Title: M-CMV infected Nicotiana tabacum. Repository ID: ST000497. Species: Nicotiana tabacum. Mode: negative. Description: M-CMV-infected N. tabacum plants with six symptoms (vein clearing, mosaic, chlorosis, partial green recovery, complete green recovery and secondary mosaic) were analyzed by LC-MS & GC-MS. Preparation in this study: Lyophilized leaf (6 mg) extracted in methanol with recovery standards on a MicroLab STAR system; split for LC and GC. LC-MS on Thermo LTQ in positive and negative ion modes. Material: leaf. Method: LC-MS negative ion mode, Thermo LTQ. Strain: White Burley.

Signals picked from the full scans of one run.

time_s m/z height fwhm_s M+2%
92 367.2 1.3e3 2 -
92 357.2 6.3e2 2 -
92 399.1 4.8e2 2 -
93 382.2 1.8e3 2 -
93 343.3 1.7e3 5 -
93 373.2 1.2e3 2 -
93 374.1 1.1e3 2 -
93 359.2 9.2e2 2 -
93 270.2 5.7e2 3 -
93 343.0 1.2e3 3 -
93 302.3 8.3e2 4 -
93 418.1 8.1e2 4 -
93 344.1 8.0e2 2 -
93 728.3 7.1e2 2 -
93 371.1 6.8e2 3 -
93 285.1 6.5e2 4 -
94 132.2 2.3e3 5 -
94 469.2 8.8e2 3 -
94 220.2 7.1e2 4 -
94 432.0 7.0e2 2 -
94 138.1 4.2e3 2 -
94 447.9 5.8e2 4 -
95 207.0 4.6e3 2 -
95 251.0 2.4e3 4 -
95 971.6 1.7e3 1 -
95 358.2 1.2e3 2 -
95 454.1 9.5e2 2 -
95 196.1 6.3e2 5 -
95 375.1 5.5e2 4 -
95 634.2 5.4e2 2 -
95 90.3 3.9e3 9 -
95 206.2 1.4e3 4 -
95 827.1 8.6e2 3 -
96 269.1 3.9e3 3 -
96 172.1 2.6e3 2 -
96 233.1 2.2e3 3 -
96 268.1 2.1e3 2 -
96 218.1 2.0e3 2 -
96 176.1 1.6e3 4 -
96 192.1 1.3e3 4 -
